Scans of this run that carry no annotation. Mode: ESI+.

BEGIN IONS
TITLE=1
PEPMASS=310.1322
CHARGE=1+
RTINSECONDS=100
95.0492 27
99.0441 23
101.0603 31
120.0811 34
121.1011 25
126.0916 23
129.0549 26
147.0805 37
165.0907 37
191.1074 24
193.0859 31
247.1340 36
265.1187 35
275.0589 42
275.1297 34
275.1638 24
292.1235 63
292.1566 35
293.0706 34
293.1102 55
293.1407 64
310.1340 100
END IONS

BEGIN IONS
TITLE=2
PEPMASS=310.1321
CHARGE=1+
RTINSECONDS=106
85.0289 17
93.0701 19
99.0443 20
101.0598 15
119.0859 17
120.0812 26
123.0808 14
137.0605 18
151.0765 15
163.0763 16
165.0918 24
177.1035 22
193.0865 14
195.1026 17
230.1765 19
265.1186 20
292.1229 32
292.1586 26
293.0727 18
293.1119 34
293.1407 35
310.1335 100
END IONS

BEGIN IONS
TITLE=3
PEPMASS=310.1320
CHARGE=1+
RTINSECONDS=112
93.0701 22
95.0491 31
99.0444 20
101.0598 21
105.0702 28
109.0651 31
111.0444 26
123.0804 26
135.0806 25
147.0804 23
193.0856 47
247.1347 37
265.1156 37
275.0594 47
275.0974 34
275.1285 28
292.1207 59
292.1560 32
293.0709 30
293.1120 61
293.1431 47
310.1337 100
END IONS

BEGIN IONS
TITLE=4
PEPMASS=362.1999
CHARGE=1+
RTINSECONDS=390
93.0699 58
95.0492 69
95.0856 48
99.0441 100
109.0649 67
111.0805 52
123.0804 59
125.0598 48
149.0963 69
151.0756 80
153.0912 67
165.0913 48
167.1071 49
169.0864 61
183.1022 47
217.1226 51
235.1330 63
253.1432 55
295.1543 97
327.1282 46
327.1649 57
362.2013 78
END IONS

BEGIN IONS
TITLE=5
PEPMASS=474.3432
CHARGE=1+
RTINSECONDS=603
85.0649 61
93.0700 43
95.0493 51
95.0856 50
97.0649 45
99.0441 57
107.0856 59
109.0649 77
111.0805 69
123.0804 40
125.0961 66
139.0755 41
149.0961 45
151.1120 39
153.0912 61
155.1068 50
165.0910 43
167.1068 100
169.1226 69
207.1382 96
209.1536 77
225.1485 97
END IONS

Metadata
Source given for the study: environmental samples
Instrument: Q Exactive
Study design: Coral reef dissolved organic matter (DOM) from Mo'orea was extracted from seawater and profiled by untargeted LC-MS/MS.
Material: seawater DOM (PPL extract)
Method: Q Exactive LC-MS/MS, PPL extract
Setting: coral reef, Mo'orea
Title: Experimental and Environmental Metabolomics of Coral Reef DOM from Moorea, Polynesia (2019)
